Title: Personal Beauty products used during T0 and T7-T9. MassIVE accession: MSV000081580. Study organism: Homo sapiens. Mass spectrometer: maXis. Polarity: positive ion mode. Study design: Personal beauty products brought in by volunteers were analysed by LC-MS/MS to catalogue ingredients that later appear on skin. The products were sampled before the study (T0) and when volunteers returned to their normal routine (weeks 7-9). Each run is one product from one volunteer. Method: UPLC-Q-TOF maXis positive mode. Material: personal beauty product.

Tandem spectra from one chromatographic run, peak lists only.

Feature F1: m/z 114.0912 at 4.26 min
114.092 100
104.269 26

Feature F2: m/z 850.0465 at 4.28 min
808.003 100
850.037 56
675.959 37
815.951 36
276.982 35
274.977 33
742.016 31
567.930 28
516.876 24
688.069 24
391.944 23
368.842 22
666.685 22
703.754 22
302.870 20
411.938 20
602.075 20
563.967 19
808.994 19
471.968 19
647.975 19
793.069 19

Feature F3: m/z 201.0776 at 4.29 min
146.048 100
180.010 98
115.981 93
153.037 93
173.053 88
84.957 80
177.975 80
105.069 78
159.967 75
105.957 63
147.986 56
109.101 47

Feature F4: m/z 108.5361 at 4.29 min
98.512 100
97.512 78
90.947 26
98.853 26

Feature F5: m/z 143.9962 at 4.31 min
110.994 100
109.038 96
84.046 93
100.030 90
111.036 90
122.014 87
133.037 80
125.988 73
84.959 57
121.972 57
126.980 57

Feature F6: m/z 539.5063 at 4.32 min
498.504 100
507.499 67
509.988 41
368.984 35
251.079 34
376.464 34
245.940 32
223.907 31
454.934 31
514.851 31
536.669 31
188.979 30
315.086 30
518.505 30
331.039 28
520.208 28
330.970 28
166.087 27
340.925 27
377.884 27
342.884 26
263.906 23

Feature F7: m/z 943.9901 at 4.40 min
943.990 100
411.297 16
704.773 15
634.875 15
396.982 15
241.097 14
747.376 14
940.973 14
544.916 14
828.892 13
718.817 13
344.993 12
419.962 12
672.452 12
690.914 11
631.798 11
721.052 11
845.539 11
927.393 10
606.909 10
834.046 10
643.192 9

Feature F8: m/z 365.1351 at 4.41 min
365.137 100
290.987 28
140.063 27
324.894 27
298.159 26
280.953 25
233.154 22
328.087 20
361.072 19
269.229 17
242.934 16
228.977 10
86.107 9
350.948 8
248.791 6

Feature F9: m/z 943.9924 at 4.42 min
943.990 100
851.927 24
291.126 19
383.947 19
781.051 18
812.757 16
397.735 16
799.094 16
656.103 14
843.673 14
689.974 14
632.648 13
894.235 13
634.755 13
755.118 13
499.800 13
657.962 12
883.123 12
742.715 12
717.746 11
538.761 11
827.594 11

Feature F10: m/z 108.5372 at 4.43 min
88.021 100
95.013 92
98.014 92
100.072 85

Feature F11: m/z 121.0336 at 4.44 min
88.022 100
109.026 69
102.034 57
79.016 56
97.026 48
102.974 38
111.042 36
100.955 9

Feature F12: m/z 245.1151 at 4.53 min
245.117 100
205.027 28
109.099 27
143.098 26
171.081 25
111.053 24
226.179 23
206.000 19
221.966 19
180.124 8
236.040 6
